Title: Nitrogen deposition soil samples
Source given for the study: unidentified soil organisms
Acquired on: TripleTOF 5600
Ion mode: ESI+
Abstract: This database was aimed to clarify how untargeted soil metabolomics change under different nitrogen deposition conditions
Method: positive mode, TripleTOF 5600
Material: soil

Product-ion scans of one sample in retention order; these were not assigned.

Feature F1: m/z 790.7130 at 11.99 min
Moderate [10–30 %]: 705.661 384.330 593.557 703.602 665.580 | Intense [> 30 %]: 665.605 701.621 683.606 341.307 401.354

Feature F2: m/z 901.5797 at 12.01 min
Faint [≤ 10 %]: 869.534 559.224 623.229 531.227 531.262 563.249 | Moderate [10–30 %]: 623.283 869.565 | Intense [> 30 %]: 901.567 591.259

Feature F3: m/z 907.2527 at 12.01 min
Moderate [10–30 %]: 901.600 281.049 623.276 266.989 430.099 295.099 | Intense [> 30 %]: 907.260 591.281 355.061 872.683

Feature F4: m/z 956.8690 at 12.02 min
Faint [≤ 10 %]: 384.325 939.917 921.807 956.864 | Moderate [10–30 %]: 921.843 401.348 358.313 375.337 | Intense [> 30 %]: 939.845 639.577

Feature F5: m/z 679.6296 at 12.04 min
Faint [≤ 10 %]: 379.362 100.110 | Moderate [10–30 %]: 661.648 | Intense [> 30 %]: 661.614 679.632 663.455 595.280

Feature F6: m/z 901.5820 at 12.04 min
Faint [≤ 10 %]: 531.250 869.571 869.586 | Moderate [10–30 %]: 591.247 679.568 707.609 869.549 | Intense [> 30 %]: 901.584 591.270 623.279

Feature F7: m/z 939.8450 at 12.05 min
Faint [≤ 10 %]: 921.837 355.296 921.878 375.354 | Moderate [10–30 %]: 401.353 358.309 384.330 375.332 | Intense [> 30 %]: 639.580 939.847

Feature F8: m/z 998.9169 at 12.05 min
Faint [≤ 10 %]: 681.571 921.870 | Moderate [10–30 %]: 358.309 375.342 384.328 401.347 375.326 | Intense [> 30 %]: 639.578 939.841 998.928

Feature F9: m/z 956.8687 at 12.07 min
Faint [≤ 10 %]: 665.611 921.878 940.874 | Moderate [10–30 %]: 401.352 375.334 358.308 384.326 921.831 | Intense [> 30 %]: 639.582 939.834

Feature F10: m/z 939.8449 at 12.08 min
Faint [≤ 10 %]: 921.793 665.599 105.071 | Moderate [10–30 %]: 375.336 358.310 921.827 401.350 384.327 | Intense [> 30 %]: 639.577 939.843

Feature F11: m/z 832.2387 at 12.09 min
Faint [≤ 10 %]: 341.019 503.111 415.037 429.087 267.000 147.066 | Moderate [10–30 %]: 281.051 221.083 | Intense [> 30 %]: 832.236 355.071

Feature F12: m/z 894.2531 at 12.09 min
Moderate [10–30 %]: 355.078 341.034 281.058 341.009 326.968 266.991 221.082 355.051 | Intense [> 30 %]: 80.051 724.588

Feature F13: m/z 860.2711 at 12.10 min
Faint [≤ 10 %]: 372.321 707.622 666.684 | Moderate [10–30 %]: 666.657 105.071 46.070 414.209 | Intense [> 30 %]: 860.275 648.626 648.662

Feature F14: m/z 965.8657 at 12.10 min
Faint [≤ 10 %]: 902.882 | Moderate [10–30 %]: 384.330 947.828 646.632 401.353 947.919 647.632 920.889 | Intense [> 30 %]: 665.600 965.864

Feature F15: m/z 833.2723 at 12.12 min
Moderate [10–30 %]: 221.084 282.050 341.018 504.106 342.015 429.088 503.102 | Intense [> 30 %]: 355.069 356.070 281.051

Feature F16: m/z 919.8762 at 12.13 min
Faint [≤ 10 %]: 901.871 355.369 901.835 901.906 620.625 100.114 364.361 | Moderate [10–30 %]: 381.383 | Intense [> 30 %]: 919.879 619.613

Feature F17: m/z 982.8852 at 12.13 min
Faint [≤ 10 %]: 683.607 619.614 947.832 663.587 947.800 | Moderate [10–30 %]: 401.354 384.327 982.874 | Intense [> 30 %]: 965.863 665.596

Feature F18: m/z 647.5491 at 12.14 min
Faint [≤ 10 %]: 383.398 381.280 366.373 297.198 100.113 | Moderate [10–30 %]: 381.377 | Intense [> 30 %]: 647.549 444.419 360.326 402.371

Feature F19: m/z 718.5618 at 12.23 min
Faint [≤ 10 %]: 355.298 718.552 367.300 105.071 131.086 | Moderate [10–30 %]: 683.604 | Intense [> 30 %]: 665.594 701.616 384.325 401.351

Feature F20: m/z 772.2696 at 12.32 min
Moderate [10–30 %]: 281.049 713.654 | Intense [> 30 %]: 695.638 221.085 772.265 369.124 295.101 414.372 667.616 207.033

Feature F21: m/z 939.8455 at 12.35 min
Faint [≤ 10 %]: 921.838 639.587 921.802 666.607 683.573 | Moderate [10–30 %]: 401.350 384.323 683.612 | Intense [> 30 %]: 665.593 939.839

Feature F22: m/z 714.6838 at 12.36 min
Faint [≤ 10 %]: 105.070 637.558 696.664 415.382 697.645 | Moderate [10–30 %]: 691.611 | Intense [> 30 %]: 669.625 386.338 714.676 403.364

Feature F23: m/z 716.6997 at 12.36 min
Moderate [10–30 %]: 384.319 667.620 388.347 404.367 657.586 | Intense [> 30 %]: 386.342 671.641 639.577 387.350 716.691

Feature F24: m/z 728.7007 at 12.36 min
Faint [≤ 10 %]: 647.638 387.341 401.354 105.070 683.659 665.645 | Moderate [10–30 %]: 403.367 | Intense [> 30 %]: 669.626 386.340 728.701

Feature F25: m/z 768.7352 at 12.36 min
Faint [≤ 10 %]: 673.648 709.661 708.573 105.072 102.127 | Moderate [10–30 %]: 403.365 100.112 | Intense [> 30 %]: 768.731 386.342 669.618

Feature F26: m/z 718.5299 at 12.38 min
Faint [≤ 10 %]: 355.297 367.301 105.070 131.086 718.538 | Moderate [10–30 %]: 683.606 | Intense [> 30 %]: 665.595 701.616 384.326 401.352

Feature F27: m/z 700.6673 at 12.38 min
Faint [≤ 10 %]: 691.639 664.575 669.625 131.085 | Moderate [10–30 %]: 401.349 683.605 386.341 | Intense [> 30 %]: 665.597 691.611 384.325

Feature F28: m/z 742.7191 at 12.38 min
Faint [≤ 10 %]: 665.631 386.356 381.374 403.362 | Moderate [10–30 %]: 669.632 683.637 647.623 | Intense [> 30 %]: 742.715 386.334 74.098

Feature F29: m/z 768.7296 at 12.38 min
Faint [≤ 10 %]: 647.634 382.390 709.695 386.361 | Moderate [10–30 %]: 386.331 403.362 100.111 386.347 | Intense [> 30 %]: 768.732 669.620

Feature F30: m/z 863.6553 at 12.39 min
Faint [≤ 10 %]: 723.605 134.977 669.616 386.352 | Moderate [10–30 %]: 116.968 | Intense [> 30 %]: 195.035 863.662
